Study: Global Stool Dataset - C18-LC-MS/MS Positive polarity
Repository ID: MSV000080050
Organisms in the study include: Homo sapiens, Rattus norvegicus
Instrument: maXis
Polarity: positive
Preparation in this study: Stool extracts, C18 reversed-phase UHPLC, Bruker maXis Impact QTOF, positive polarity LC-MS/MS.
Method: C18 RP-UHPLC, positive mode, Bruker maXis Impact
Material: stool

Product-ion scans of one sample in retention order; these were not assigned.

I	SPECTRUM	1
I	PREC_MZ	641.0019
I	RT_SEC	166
130.089=1215
317.995=989
331.379=938
337.896=903
345.877=920
373.245=920
377.042=1042
393.981=1024
460.224=1180
462.933=1129
468.871=955
538.011=1372
560.668=1215
582.016=2014
599.955=1215
602.023=10000
603.019=1042
604.016=1007
604.057=1024
618.963=955
630.998=1111
637.971=1841

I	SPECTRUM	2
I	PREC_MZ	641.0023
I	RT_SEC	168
174.885=1225
229.012=1337
277.977=1202
281.912=1337
328.771=1626
331.956=1515
362.954=1559
393.959=2004
429.825=1915
455.975=1937
498.935=1403
540.011=1470
543.001=1270
582.008=2517
599.994=1626
602.018=10000
602.136=1448
603.021=2783
604.023=1225
621.990=1292
622.031=1470
637.969=1782

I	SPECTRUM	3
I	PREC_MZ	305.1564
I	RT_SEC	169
86.098=818
107.099=806
116.071=645
137.065=1028
146.062=682
156.077=607
165.057=743
166.948=768
167.030=731
169.038=682
170.987=830
186.097=657
208.071=632
238.959=632
240.048=645
242.980=645
247.983=582
248.860=756
264.986=595
286.932=855
303.139=682
305.156=10000

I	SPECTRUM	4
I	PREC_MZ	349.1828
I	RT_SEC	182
112.016=887
121.102=845
133.015=803
142.079=831
156.079=887
157.100=775
158.083=831
182.080=803
186.955=746
187.047=760
199.043=789
209.064=789
213.079=732
228.924=803
239.089=859
248.929=760
250.975=817
262.004=775
274.948=1042
289.161=760
299.104=746
349.183=10000

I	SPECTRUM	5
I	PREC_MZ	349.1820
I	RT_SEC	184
110.068=1268
117.073=900
139.008=885
150.934=1017
164.876=1017
171.961=1091
175.894=988
193.948=870
197.137=974
201.093=914
224.146=914
239.066=856
242.924=856
254.982=900
269.991=914
286.992=870
292.917=1431
301.181=885
321.098=914
331.980=1047
347.183=870
349.182=10000

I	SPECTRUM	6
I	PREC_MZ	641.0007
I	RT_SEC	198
139.111=1589
156.007=1589
172.095=2000
243.945=1666
253.030=1923
331.227=1666
378.719=1743
405.474=1589
416.152=1769
455.985=3308
529.256=1897
539.995=2974
549.959=2000
562.016=2076
568.345=1641
582.011=2000
588.291=1794
602.020=10000
603.050=2281
619.960=1564
624.019=1743
640.993=1871

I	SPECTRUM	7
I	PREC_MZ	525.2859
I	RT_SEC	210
109.027=825
150.068=1016
163.091=1060
185.078=898
202.052=884
211.070=854
224.995=898
228.071=884
236.949=854
257.075=854
277.301=1282
285.996=825
326.928=942
326.978=928
354.879=957
361.978=1134
371.078=1016
375.033=839
397.182=869
400.855=1002
421.115=957
525.287=10000

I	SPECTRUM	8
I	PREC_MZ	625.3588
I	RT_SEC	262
331.955=259
344.170=264
393.970=398
413.976=239
415.969=282
455.985=279
468.248=676
469.249=283
475.993=370
477.988=771
540.005=1340
541.005=466
558.015=558
593.331=409
594.333=201
622.029=10000
623.031=3647

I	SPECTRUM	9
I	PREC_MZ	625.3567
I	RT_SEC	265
393.971=447
413.975=245
415.973=259
455.986=366
475.992=347
477.990=607
540.004=1333
541.008=327
558.015=475
622.028=10000
623.030=3247

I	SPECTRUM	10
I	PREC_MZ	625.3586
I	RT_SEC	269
331.955=229
351.958=253
393.970=399
413.975=253
415.972=245
455.988=280
468.245=220
475.992=285
477.989=564
540.005=1685
541.007=391
558.015=395
559.015=305
622.028=10000
623.031=3401

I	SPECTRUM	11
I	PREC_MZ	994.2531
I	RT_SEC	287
281.205=411
357.242=303
373.234=10000
374.235=2827
375.244=568
382.015=367
391.242=313
578.055=335
622.026=362
627.132=303
644.011=5356
645.008=773
682.243=308
706.614=470
725.843=319
745.270=303
746.568=357
766.351=313
767.954=319
811.569=303
829.806=443
923.311=346

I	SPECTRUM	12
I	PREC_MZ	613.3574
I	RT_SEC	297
150.093=1361
156.099=1124
180.101=10000
181.104=3115
205.022=1322
229.096=1183
254.106=1361
287.016=1164
305.177=1342
308.017=1124
318.109=1243
406.836=1301
408.168=1322
411.227=1519
414.248=1243
431.265=1164
461.111=1342
486.257=2406
498.149=1164
537.101=1400
592.285=1124
611.337=1854

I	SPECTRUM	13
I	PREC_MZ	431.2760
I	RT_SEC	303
95.088=1069
105.071=923
157.098=1135
167.110=818
175.151=1121
177.130=831
183.133=818
197.134=1451
213.164=1254
227.183=844
228.188=910
241.200=858
283.942=844
299.947=937
313.949=858
355.265=1597
371.791=923
373.272=858
409.169=858
411.211=1187
429.258=1187
431.274=10000

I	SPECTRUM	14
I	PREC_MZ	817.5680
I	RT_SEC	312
145.099=303
159.114=983
161.130=389
173.129=291
175.145=216
195.136=223
199.144=256
207.135=277
319.234=334
337.247=1755
338.250=473
343.256=342
355.257=10000
356.260=2295
357.264=292
373.267=6880
374.271=1725
375.273=374
391.276=2717
392.279=654

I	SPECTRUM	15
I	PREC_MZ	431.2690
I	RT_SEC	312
84.054=515
131.082=462
145.098=444
159.114=1055
173.102=521
178.134=456
183.114=432
213.162=735
215.173=397
250.156=427
299.194=474
305.078=439
325.246=468
330.209=391
337.248=681
355.251=1114
362.199=385
381.221=385
387.208=391
413.283=676
429.319=515
431.270=10000

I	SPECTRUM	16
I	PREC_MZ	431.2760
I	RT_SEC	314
107.087=1479
134.104=1121
136.089=966
139.999=1495
145.107=1106
149.134=1417
153.978=1090
157.107=966
159.039=1090
161.132=1464
167.007=1355
175.154=1090
185.130=1013
206.122=1604
207.141=1714
245.165=1479
254.202=1059
291.099=1121
336.082=1044
342.248=1028
429.262=3130
431.276=10000

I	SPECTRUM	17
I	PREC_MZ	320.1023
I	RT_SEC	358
98.979=1603
131.077=1238
134.095=1731
146.096=1348
158.095=1257
160.114=1603
176.143=7725
177.146=2313
184.055=1311
184.978=1166
189.048=1147
190.917=1166
197.088=1803
215.095=1694
244.113=1147
252.115=10000
253.120=3679
254.112=5063
271.964=1566
278.146=1184
291.113=1403
296.939=1276

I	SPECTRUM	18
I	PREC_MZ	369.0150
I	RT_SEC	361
95.085=959
109.104=1069
110.978=1399
127.008=1148
147.117=1761
149.137=1069
173.065=1022
173.099=1053
190.004=1053
231.005=1163
247.929=1321
252.932=975
253.942=1226
267.007=1195
267.966=959
268.264=10000
269.268=1383
298.998=975
321.123=1163
325.245=1022
327.194=1257
335.875=1038

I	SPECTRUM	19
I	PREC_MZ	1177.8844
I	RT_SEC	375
339.267=588
340.269=202
357.279=10000
358.282=2671
359.283=305
375.289=1724
376.292=424
767.579=231
785.590=1078
786.595=546

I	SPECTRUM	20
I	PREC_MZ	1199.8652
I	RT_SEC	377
413.263=3608
414.270=839
415.280=10000
415.362=427
416.284=3088
417.282=778
433.288=1998
434.303=717
437.182=420
645.714=427
700.139=397
724.762=496
784.711=404
788.949=496
806.578=587
807.569=1761
808.571=969
814.897=450
839.980=397
923.329=397
1003.976=443
1138.631=450

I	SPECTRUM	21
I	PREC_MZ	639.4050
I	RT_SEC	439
152.008=958
161.021=895
173.100=1022
183.104=815
183.131=847
217.018=927
245.077=1022
248.218=1630
253.073=895
297.992=878
301.137=1406
302.156=862
330.045=895
337.272=878
340.126=878
353.016=831
357.205=815
462.402=1022
537.116=831
562.007=975
602.034=958
639.408=10000

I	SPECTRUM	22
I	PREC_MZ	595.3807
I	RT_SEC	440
122.028=701
141.013=712
177.019=734
192.975=701
220.949=689
228.113=621
238.889=656
242.036=1074
243.111=587
252.016=633
252.885=599
267.999=587
281.963=633
324.037=599
334.859=723
399.905=576
435.910=610
454.319=587
509.271=701
519.111=712
550.235=576
595.380=10000

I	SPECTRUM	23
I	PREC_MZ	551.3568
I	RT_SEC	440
117.964=470
145.906=485
159.032=731
169.079=493
171.067=537
172.063=470
172.100=433
182.164=590
201.169=455
236.920=403
252.105=403
262.111=425
277.126=493
313.988=627
353.230=463
411.925=463
425.218=493
465.256=1030
474.203=530
541.201=463
549.335=567
551.354=10000

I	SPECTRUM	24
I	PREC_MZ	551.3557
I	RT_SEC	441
95.011=572
111.042=437
115.970=700
133.973=504
138.021=504
177.104=504
213.942=444
240.939=444
242.076=422
254.093=422
288.912=392
292.077=399
312.960=565
316.067=475
334.125=414
381.977=429
411.127=392
425.231=384
436.836=490
491.697=406
498.278=414
551.353=10000

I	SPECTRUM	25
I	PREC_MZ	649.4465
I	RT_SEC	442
119.085=1109
142.950=1171
189.057=1150
195.010=1232
217.121=1109
259.132=1212
292.903=1129
308.031=1047
316.042=1376
331.803=1129
364.915=1766
379.982=1088
413.019=1109
420.165=1315
456.037=1088
500.780=1109
510.679=1232
558.337=1068
584.248=1273
591.904=1088
629.290=1088
649.445=10000

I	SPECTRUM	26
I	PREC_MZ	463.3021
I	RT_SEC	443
119.089=621
120.989=621
123.042=765
130.980=565
156.995=610
171.063=610
187.124=687
193.119=554
199.091=831
200.983=576
248.140=599
294.153=721
296.942=554
318.950=687
322.975=599
345.236=887
377.189=1042
413.824=610
419.253=665
447.122=809
449.269=710
463.301=10000

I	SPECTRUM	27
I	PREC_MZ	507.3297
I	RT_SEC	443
101.063=764
127.037=878
142.060=616
151.015=525
155.053=809
155.075=684
161.064=684
163.084=593
192.076=616
195.030=536
262.919=525
280.815=901
298.850=570
337.096=525
342.789=867
343.987=638
344.950=547
372.900=638
408.097=730
416.242=696
485.220=525
507.330=10000

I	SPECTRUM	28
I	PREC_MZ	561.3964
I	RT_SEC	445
95.086=989
121.105=1077
128.951=920
131.053=1163
170.024=989
191.104=989
198.897=886
240.141=1163
254.103=1077
263.142=1111
269.703=868
293.091=1059
293.169=1059
303.973=1007
320.913=1094
328.854=1146
339.803=920
355.261=989
373.315=868
464.563=972
508.448=920
561.394=10000

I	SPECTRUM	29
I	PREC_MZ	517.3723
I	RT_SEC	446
102.975=781
121.106=816
123.042=664
134.083=525
194.059=652
231.050=618
250.913=629
251.143=606
259.933=618
290.991=594
316.198=559
318.212=536
341.160=618
355.156=641
357.299=548
370.914=571
374.026=629
386.869=536
395.172=594
439.808=629
454.942=641
517.370=10000

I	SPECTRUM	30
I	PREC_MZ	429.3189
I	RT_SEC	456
85.067=657
101.949=750
132.104=762
147.083=668
164.932=598
185.127=774
193.019=680
204.983=914
211.072=668
233.110=750
244.965=610
274.129=633
311.293=1512
329.117=692
362.209=610
365.295=680
366.010=610
370.233=645
411.155=633
413.367=633
427.286=1184
429.318=10000

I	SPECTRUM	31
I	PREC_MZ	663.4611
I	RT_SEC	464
115.964=751
158.979=602
194.079=592
203.088=508
225.013=793
254.050=602
260.863=550
261.175=719
269.122=550
291.255=613
309.206=634
343.176=634
353.248=560
368.822=656
369.246=550
467.761=571
487.886=550
541.034=613
545.149=518
596.784=687
602.022=571
663.464=10000

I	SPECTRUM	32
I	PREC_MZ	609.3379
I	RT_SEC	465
163.051=939
170.219=856
179.040=755
183.896=739
242.138=789
245.158=856
253.106=856
261.934=839
269.083=839
311.253=755
362.947=755
365.991=806
382.921=872
447.072=872
458.869=1124
470.133=973
485.097=1091
547.998=872
551.583=789
561.173=822
576.374=1024
609.341=10000

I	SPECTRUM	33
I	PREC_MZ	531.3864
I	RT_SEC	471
105.070=929
128.956=845
143.091=1351
149.134=861
156.923=929
162.017=997
172.100=1132
176.078=946
177.011=997
177.999=1081
222.889=1014
247.117=1081
300.926=828
301.151=929
301.182=980
323.908=845
334.070=963
365.158=946
387.221=1081
394.168=963
477.152=895
531.385=10000

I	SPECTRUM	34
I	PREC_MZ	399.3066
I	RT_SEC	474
111.059=1017
115.962=1927
116.976=604
117.964=583
126.966=604
147.121=572
148.991=635
157.100=593
185.133=688
186.094=646
187.034=699
215.063=657
239.941=583
240.110=593
287.947=593
316.204=583
345.153=646
347.213=614
356.998=635
389.968=604
395.975=572
399.306=10000

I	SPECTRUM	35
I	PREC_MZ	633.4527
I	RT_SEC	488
156.948=717
158.096=877
164.927=862
166.053=775
171.117=936
172.091=1140
226.950=980
296.176=775
321.027=789
351.043=643
384.779=673
394.939=658
403.056=965
412.308=658
413.731=818
437.248=658
441.887=862
549.927=848
589.821=848
599.138=717
625.888=717
633.451=10000

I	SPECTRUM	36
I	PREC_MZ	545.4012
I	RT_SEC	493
127.037=822
159.057=822
160.039=864
164.915=864
173.079=737
178.004=694
233.104=694
248.995=765
259.924=637
263.142=1077
270.884=637
282.875=708
373.217=708
379.215=779
384.020=666
433.796=666
480.097=680
487.342=836
501.319=779
512.334=680
525.289=892
545.404=10000

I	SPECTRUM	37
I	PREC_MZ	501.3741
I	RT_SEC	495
128.953=833
148.919=809
164.927=883
174.006=613
186.113=539
191.058=760
192.068=723
210.098=576
231.147=613
249.039=527
268.012=551
276.829=735
302.809=551
303.038=527
307.229=539
371.010=625
378.209=564
399.146=551
413.125=527
416.092=686
498.389=674
501.373=10000

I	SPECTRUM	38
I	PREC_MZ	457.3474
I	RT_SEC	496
127.935=912
130.082=542
142.986=488
149.033=461
162.113=551
167.105=434
180.902=551
189.109=497
260.097=515
283.990=452
287.107=614
288.176=406
305.107=524
309.156=424
312.989=461
327.220=497
327.885=406
340.915=569
371.167=452
382.253=515
455.303=452
457.349=10000

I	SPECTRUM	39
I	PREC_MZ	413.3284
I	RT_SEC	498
80.948=598
83.970=669
95.090=657
137.986=669
141.940=622
152.035=739
157.110=786
157.991=763
159.080=927
161.969=728
171.016=669
227.138=693
229.156=1256
241.100=739
241.171=869
249.922=634
252.256=716
256.176=598
301.216=646
397.428=634
411.175=622
413.325=10000

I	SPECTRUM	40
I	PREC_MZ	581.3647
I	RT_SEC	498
162.911=1053
164.920=853
182.892=908
205.000=871
216.930=1597
234.070=998
252.108=980
255.119=944
274.093=962
282.043=1125
301.040=889
308.202=853
340.995=1107
349.217=889
350.779=1035
463.232=925
463.304=908
464.307=871
524.124=889
535.072=889
538.157=925
581.365=10000

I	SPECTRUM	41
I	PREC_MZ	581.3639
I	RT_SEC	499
107.965=521
129.059=521
133.102=554
140.072=887
144.113=521
154.050=543
190.023=643
196.045=554
216.907=732
256.206=599
311.920=643
334.844=610
346.058=543
359.874=543
373.226=599
391.037=565
408.181=665
412.204=599
421.066=543
497.304=576
544.341=599
581.365=10000

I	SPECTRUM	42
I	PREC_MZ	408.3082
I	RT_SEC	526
94.027=2332
95.038=1353
108.042=943
123.060=1121
124.041=1014
136.074=1388
150.088=3452
151.094=1531
170.073=961
177.169=1103
178.120=3452
186.112=1014
192.135=2224
206.150=2118
220.131=1050
239.100=997
239.134=1246
250.176=10000
252.056=943
253.195=1050
273.156=1139
309.285=978

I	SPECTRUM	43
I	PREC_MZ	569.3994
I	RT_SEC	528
127.075=439
169.105=449
170.969=629
184.893=1018
185.891=429
187.148=469
191.115=439
194.062=449
242.854=579
258.819=659
265.161=669
273.981=429
287.144=469
317.241=429
319.206=449
340.771=439
391.343=449
429.257=599
456.045=519
477.864=429
486.192=529
569.400=10000

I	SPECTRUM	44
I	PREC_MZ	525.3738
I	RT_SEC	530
107.967=525
134.992=515
164.920=525
196.933=475
201.127=515
222.984=515
232.985=436
239.024=584
244.122=465
244.865=535
245.092=594
251.890=465
271.129=436
283.049=475
301.147=455
329.973=446
403.694=436
404.250=555
479.839=555
523.104=436
523.619=732
525.375=10000

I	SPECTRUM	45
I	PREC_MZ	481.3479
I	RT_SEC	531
143.005=704
169.900=749
181.159=579
188.120=670
209.116=602
210.020=579
223.067=522
234.941=545
243.930=556
244.097=647
257.094=647
276.982=726
284.811=533
375.061=533
378.190=511
384.187=590
388.129=738
430.386=602
441.787=533
479.064=522
479.362=851
481.348=10000

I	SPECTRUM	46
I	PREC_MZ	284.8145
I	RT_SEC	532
91.032=6633
95.084=10000
102.092=5345
103.100=5740
118.966=5740
133.077=6038
141.057=8215
145.014=5047
148.068=5842
164.917=4949
170.992=5149
187.093=5544
190.100=6139
192.877=8708
199.130=5149
218.870=5446
222.874=5446
238.883=6832
242.120=5446
254.097=6731
283.158=5446
283.199=5047

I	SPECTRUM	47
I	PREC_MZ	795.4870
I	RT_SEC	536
98.916=933
147.051=718
153.062=718
184.883=887
223.168=765
241.007=642
302.847=887
311.794=780
317.060=841
360.006=673
376.845=887
434.015=657
445.719=627
469.246=657
472.084=841
477.282=657
492.918=688
546.621=627
721.730=703
791.470=703
793.544=688
795.481=10000

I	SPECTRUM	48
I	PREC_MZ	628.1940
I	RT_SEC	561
167.054=1475
207.028=1273
223.064=5293
224.065=2417
225.043=4399
266.999=1238
268.985=1097
281.049=2335
284.814=1168
285.009=4292
299.062=3655
300.060=2064
301.062=1733
341.016=1958
355.070=10000
356.067=4351
357.067=1958
359.028=3113
360.028=1627
361.025=2288
371.103=2759
625.039=1215

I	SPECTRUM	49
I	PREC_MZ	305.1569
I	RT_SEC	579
111.079=719
121.076=1102
125.073=799
131.087=799
133.074=1071
136.040=703
142.946=799
166.122=862
173.084=719
177.090=782
181.078=719
184.890=815
187.096=719
195.099=847
201.034=735
233.098=703
245.887=942
275.111=751
289.144=799
291.025=927
303.141=958
305.157=10000

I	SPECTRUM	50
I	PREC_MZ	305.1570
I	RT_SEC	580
93.071=1241
122.047=1694
125.079=1098
135.119=1146
142.072=1934
156.890=1146
162.909=2529
167.092=1074
173.105=1719
190.157=1599
195.083=1241
198.130=1337
202.112=1241
202.873=1456
233.192=1146
247.088=1337
248.152=1504
263.087=1742
277.087=1886
278.170=1169
303.140=1122
305.153=10000

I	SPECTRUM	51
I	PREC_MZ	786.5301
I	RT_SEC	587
123.096=1436
124.086=10000
125.082=2964
127.080=529
184.079=588
186.113=576
284.809=600
285.827=600
316.969=647
335.125=635
352.800=529
371.167=553
429.006=553
496.264=988
551.326=1542
552.334=1000
553.340=941
607.383=1588
608.405=823
663.460=1530
664.465=741
664.507=588

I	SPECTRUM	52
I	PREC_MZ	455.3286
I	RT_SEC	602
153.006=736
166.125=605
175.015=10000
176.018=1511
184.888=578
193.025=867
196.109=644
236.080=512
252.184=867
269.303=591
270.315=2300
271.310=815
284.819=630
289.082=552
312.062=539
350.076=841
368.186=526
371.164=578
375.023=565
412.306=618
422.096=565
437.424=946

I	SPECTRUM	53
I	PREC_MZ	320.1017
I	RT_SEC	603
160.122=912
163.046=838
165.048=856
171.024=875
173.069=969
174.090=894
175.141=1266
176.145=3726
186.068=931
198.091=931
201.858=819
204.139=819
210.090=801
218.207=987
240.118=856
248.012=875
252.115=10000
253.124=1564
254.113=1750
269.179=801
280.157=912
303.139=801

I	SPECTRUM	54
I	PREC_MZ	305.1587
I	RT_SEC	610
80.047=1179
130.076=892
135.117=842
137.014=1179
137.100=892
149.108=875
160.090=1229
164.092=842
168.076=859
173.072=959
186.095=993
190.133=875
197.107=959
200.117=808
203.163=842
208.121=1111
229.082=1229
249.142=1044
254.105=977
264.942=875
303.140=1616
305.157=10000

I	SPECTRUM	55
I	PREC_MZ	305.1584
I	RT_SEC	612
96.066=1210
113.058=1035
134.093=825
147.081=983
153.090=877
162.071=1123
162.912=789
179.118=842
188.121=1017
201.105=1053
202.096=1000
206.112=1035
207.050=912
212.127=947
220.091=877
228.178=1035
232.086=912
276.202=789
279.164=1105
288.181=895
303.138=2123
305.158=10000

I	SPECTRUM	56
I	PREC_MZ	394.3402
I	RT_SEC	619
86.057=208
120.079=212
133.088=278
134.095=2559
135.099=482
151.022=208
153.064=258
172.102=303
187.096=303
187.123=228
197.070=249
201.965=199
235.056=253
250.069=241
253.178=212
294.016=224
322.247=1230
323.254=922
331.906=208
338.198=195
368.214=216
394.340=10000

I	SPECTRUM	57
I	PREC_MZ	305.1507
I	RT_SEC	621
91.053=1133
122.072=1062
133.975=920
136.080=1027
139.033=903
159.054=956
159.111=956
171.070=867
176.054=956
179.093=1027
180.142=1062
203.095=885
205.024=1151
219.145=974
231.088=1080
235.116=938
246.125=903
247.121=903
257.118=1062
303.137=1416
303.165=1168
305.149=10000

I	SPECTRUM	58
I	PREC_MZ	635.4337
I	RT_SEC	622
113.096=667
115.077=550
167.109=804
171.062=481
190.900=687
234.044=638
268.830=618
291.229=500
293.207=471
300.048=481
311.124=618
315.184=579
341.269=510
349.031=520
355.253=500
358.070=481
379.726=589
412.074=471
510.299=726
619.644=795
633.453=510
635.433=10000

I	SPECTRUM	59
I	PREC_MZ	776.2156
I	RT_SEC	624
167.049=1078
223.060=1970
225.041=1147
281.045=990
282.049=1000
283.046=1510
285.005=1069
297.076=1166
299.054=4441
300.063=1030
341.012=1313
355.063=10000
356.061=4109
357.060=1147
359.020=3010
360.024=1255
371.093=2225
372.098=1539
429.086=1245
430.081=1637
445.111=1030
446.102=1481

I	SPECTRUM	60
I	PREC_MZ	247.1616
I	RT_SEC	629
87.040=920
107.048=1459
107.066=1146
109.038=989
110.055=1094
119.063=1302
121.072=1215
124.084=10000
125.085=2014
134.069=1233
146.069=920
146.096=1320
147.102=1077
148.083=2101
149.075=972
149.103=1146
165.116=938
173.088=1354
189.108=938
192.147=1059
204.079=955
214.069=1059
